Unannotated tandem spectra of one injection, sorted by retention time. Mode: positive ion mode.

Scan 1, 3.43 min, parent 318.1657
-----
89.062		100
-----

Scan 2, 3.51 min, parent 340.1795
-----
89.060		64
129.103		52
133.086		69
177.116		51
340.177		100
-----

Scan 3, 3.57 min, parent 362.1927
-----
89.062		29
107.052		14
120.081		14
129.106		14
133.084		23
136.071		12
188.071		14
249.131		31
280.178		18
362.191		100
-----

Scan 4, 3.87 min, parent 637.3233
-----
343.166		35
344.174		100
345.178		25
469.256		17
470.260		5
512.239		12
513.242		5
633.842		7
634.343		4
637.322		37
-----

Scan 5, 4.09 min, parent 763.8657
-----
159.093		18
205.097		8
242.116		9
302.150		100
303.155		20
400.201		14
428.197		7
699.322		9
729.337		24
730.340		8
-----

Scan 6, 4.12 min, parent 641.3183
-----
129.102		14
345.151		20
346.154		49
347.159		26
471.240		17
472.247		100
473.250		25
513.215		15
638.299		12
641.318		17
-----

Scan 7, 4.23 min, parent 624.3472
-----
477.990		4
540.006		12
558.017		3
622.028		100
-----

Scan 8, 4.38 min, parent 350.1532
-----
83.088		7
106.064		6
126.093		11
148.078		14
152.054		44
166.087		93
167.091		5
180.049		100
181.053		10
198.058		27
-----

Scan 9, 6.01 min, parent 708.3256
-----
161.134		6
195.142		7
215.180		8
244.014		11
275.199		6
316.036		8
339.272		11
355.265		9
357.280		100
358.282		26
-----

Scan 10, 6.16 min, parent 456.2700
-----
119.087		5
133.087		9
199.093		5
261.132		6
349.185		5
393.206		6
437.240		8
451.229		5
453.264		8
456.270		100
-----

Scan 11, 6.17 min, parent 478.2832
-----
89.062		6
133.087		10
147.082		4
177.114		5
349.186		8
393.207		5
437.235		7
451.232		4
475.274		4
478.282		100
-----

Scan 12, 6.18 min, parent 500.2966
-----
89.062		6
133.088		8
147.083		4
177.113		4
349.184		4
393.213		5
437.236		8
481.261		5
497.288		4
500.296		100
-----

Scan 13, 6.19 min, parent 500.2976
-----
89.061		7
133.087		10
177.113		4
349.184		5
393.211		4
437.236		6
481.262		8
482.265		3
495.256		5
500.297		100
-----

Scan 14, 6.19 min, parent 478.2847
-----
89.061		7
133.087		12
147.082		6
177.113		8
191.108		4
305.157		5
349.187		5
393.212		5
437.237		7
478.283		100
-----

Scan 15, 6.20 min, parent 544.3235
-----
89.061		6
133.088		9
166.091		3
177.113		5
437.234		3
481.261		5
525.290		5
541.314		3
541.816		3
544.323		100
-----

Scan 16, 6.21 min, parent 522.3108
-----
89.061		6
133.088		8
177.115		6
184.076		9
349.185		4
437.238		4
481.261		7
519.303		4
519.800		4
522.309		100
-----

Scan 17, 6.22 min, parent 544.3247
-----
89.062		5
133.087		8
144.078		4
166.093		4
177.113		4
437.235		3
481.261		4
525.283		3
539.287		4
544.321		100
-----

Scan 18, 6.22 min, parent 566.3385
-----
89.061		6
133.087		11
144.079		3
177.116		3
294.205		6
393.213		3
437.240		2
481.265		3
525.290		3
566.335		100
-----

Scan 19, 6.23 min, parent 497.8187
-----
89.061		62
133.088		100
144.082		38
147.084		46
191.111		29
261.136		31
316.186		42
393.210		40
481.258		41
496.256		33
-----

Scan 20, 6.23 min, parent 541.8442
-----
89.062		36
90.056		69
133.088		52
166.089		20
272.222		100
273.226		24
316.188		17
437.240		13
481.263		23
525.292		18
-----

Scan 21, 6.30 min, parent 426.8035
-----
90.056		47
266.181		53
284.192		87
302.202		68
303.202		17
310.170		69
320.212		18
328.180		100
329.183		21
346.191		22
-----

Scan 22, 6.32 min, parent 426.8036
-----
90.057		50
241.151		18
266.180		51
284.191		100
285.195		20
302.202		67
310.169		87
328.180		99
329.185		17
346.193		23
-----

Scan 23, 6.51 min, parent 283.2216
-----
114.026		11
127.035		5
283.221		100
-----

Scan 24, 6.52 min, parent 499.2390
-----
104.107		31
184.074		100
238.102		19
320.143		22
338.154		54
380.202		71
381.203		22
406.185		25
407.184		14
496.336		16
-----

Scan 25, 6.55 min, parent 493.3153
-----
104.109		17
125.003		6
184.074		100
258.112		4
478.326		6
493.314		67
-----

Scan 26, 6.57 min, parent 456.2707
-----
89.062		3
121.066		10
133.087		6
233.192		5
277.218		3
407.208		3
451.234		3
453.259		9
453.764		4
456.270		100
-----

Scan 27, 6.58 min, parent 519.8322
-----
89.061		82
121.066		84
133.088		90
147.082		39
177.114		51
233.191		100
277.219		60
407.207		47
451.233		61
495.258		33
-----

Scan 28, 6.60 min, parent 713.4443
-----
713.445		100
-----

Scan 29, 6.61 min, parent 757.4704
-----
133.087		1
757.470		100
-----

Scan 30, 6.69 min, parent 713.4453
-----
713.444		100
-----

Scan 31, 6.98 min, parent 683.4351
-----
683.436		100
-----

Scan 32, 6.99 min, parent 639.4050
-----
639.408		100
-----

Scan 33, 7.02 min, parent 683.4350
-----
345.237		10
346.241		4
683.432		100
-----

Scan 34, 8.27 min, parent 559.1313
-----
223.065		7
225.040		6
225.068		10
227.044		7
283.047		7
285.014		6
301.063		8
301.212		47
357.068		8
559.131		100
-----

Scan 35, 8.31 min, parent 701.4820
-----
184.075		56
701.479		100
-----

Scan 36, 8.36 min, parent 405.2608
-----
321.208		6
339.224		11
357.230		4
405.263		100
-----

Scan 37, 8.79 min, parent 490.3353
-----
184.890		3
208.043		13
472.325		100
473.327		35
474.327		13
-----

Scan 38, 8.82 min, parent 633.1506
-----
223.063		10
225.044		7
299.067		4
301.061		5
355.069		4
356.074		6
357.065		10
358.069		4
373.098		4
633.150		100
-----

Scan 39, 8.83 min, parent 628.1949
-----
223.065		47
267.002		20
285.012		28
299.064		43
355.071		100
356.069		41
357.072		22
359.029		25
371.101		23
625.394		18
-----

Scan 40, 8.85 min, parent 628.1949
-----
223.065		51
225.042		21
285.011		43
299.064		53
355.070		100
356.070		33
357.070		27
359.029		23
371.102		23
625.392		35
-----

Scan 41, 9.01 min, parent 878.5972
-----
255.219		2
878.597		100
-----

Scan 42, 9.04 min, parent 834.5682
-----
254.207		2
256.823		2
776.533		3
777.538		3
778.547		1
834.570		100
-----

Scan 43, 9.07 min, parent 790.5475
-----
89.062		1
790.543		100
-----

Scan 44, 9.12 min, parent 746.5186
-----
488.283		4
746.519		100
-----

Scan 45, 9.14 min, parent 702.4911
-----
184.072		2
216.922		1
699.701		2
702.491		100
-----

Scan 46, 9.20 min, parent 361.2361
-----
184.888		12
249.110		5
361.234		100
-----

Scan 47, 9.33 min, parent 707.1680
-----
164.924		4
184.078		4
256.822		4
281.051		4
355.069		4
357.068		6
431.087		4
536.541		4
608.085		7
707.169		100
-----

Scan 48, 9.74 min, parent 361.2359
-----
184.890		11
359.221		3
361.236		100
-----

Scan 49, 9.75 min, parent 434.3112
-----
82.947		3
167.073		5
184.893		7
434.310		100
-----

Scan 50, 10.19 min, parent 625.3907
-----
475.996		4
477.991		4
540.006		12
558.014		4
622.028		100
623.031		23
625.393		6
-----

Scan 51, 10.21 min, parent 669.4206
-----
96.922		5
158.962		5
184.891		9
226.960		5
242.848		5
284.816		5
669.421		100
-----

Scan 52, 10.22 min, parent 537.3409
-----
80.950		5
184.889		5
206.895		5
281.298		9
282.279		31
283.281		6
299.304		7
318.792		5
365.164		4
537.341		100
-----

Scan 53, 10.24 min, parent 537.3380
-----
80.951		9
184.889		5
196.865		3
282.282		28
283.281		7
299.306		5
318.792		4
535.322		4
537.342		100
-----

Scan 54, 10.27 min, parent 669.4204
-----
216.921		6
226.952		7
669.420		100
-----

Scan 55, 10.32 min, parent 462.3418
-----
90.977		2
132.988		3
184.894		2
242.847		2
460.326		3
462.341		100
-----

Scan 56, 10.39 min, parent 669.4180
-----
158.964		6
217.106		4
284.810		4
667.450		11
667.780		12
669.416		100
-----

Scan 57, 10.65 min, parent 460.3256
-----
90.979		6
194.029		19
195.033		10
460.325		100
-----

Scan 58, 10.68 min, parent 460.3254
-----
80.950		3
90.978		4
158.962		9
194.028		10
195.034		17
460.323		100
-----

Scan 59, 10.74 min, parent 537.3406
-----
82.946		2
184.891		2
216.924		4
226.953		2
281.290		3
282.280		17
283.285		2
299.306		5
357.066		3
537.340		100
-----

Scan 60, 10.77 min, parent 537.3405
-----
80.951		6
90.979		3
281.295		4
282.282		12
283.279		4
537.339		100
-----

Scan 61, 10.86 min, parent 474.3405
-----
80.950		6
115.914		3
208.044		18
209.051		5
471.326		5
474.339		100
-----

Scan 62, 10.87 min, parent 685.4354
-----
685.436		100
-----

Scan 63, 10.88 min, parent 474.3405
-----
138.906		2
208.044		15
209.048		6
210.040		2
471.330		4
474.340		100
-----

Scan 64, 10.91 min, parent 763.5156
-----
101.072		100
102.070		5
216.925		8
226.951		9
762.014		5
-----

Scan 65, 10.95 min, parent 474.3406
-----
208.044		15
209.051		8
210.052		1
474.341		100
-----

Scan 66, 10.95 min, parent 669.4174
-----
226.951		11
669.419		100
-----

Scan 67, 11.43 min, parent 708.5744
-----
156.988		4
158.964		6
216.927		5
444.330		100
445.336		37
446.336		7
468.302		5
708.581		12
-----

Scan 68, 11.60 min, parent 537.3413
-----
90.978		2
281.295		5
282.281		24
283.283		7
284.287		2
299.306		5
300.310		4
363.789		2
499.274		3
537.339		100
-----

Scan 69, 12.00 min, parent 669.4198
-----
158.965		4
226.950		15
665.949		4
666.200		8
666.454		7
666.704		3
666.947		3
669.416		100
-----

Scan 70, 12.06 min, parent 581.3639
-----
90.978		5
158.965		6
216.924		4
226.953		3
581.364		100
-----

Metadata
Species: Homo sapiens
Acquired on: maXis
Preparation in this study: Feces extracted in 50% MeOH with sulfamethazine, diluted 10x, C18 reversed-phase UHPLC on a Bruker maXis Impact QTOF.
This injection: treatment: with buffer; material: feces; method: C18 RP-UHPLC, Bruker maXis Impact; extract: 50% methanol; clinical group: HIV infection with opioid and methamphetamine addiction
Title: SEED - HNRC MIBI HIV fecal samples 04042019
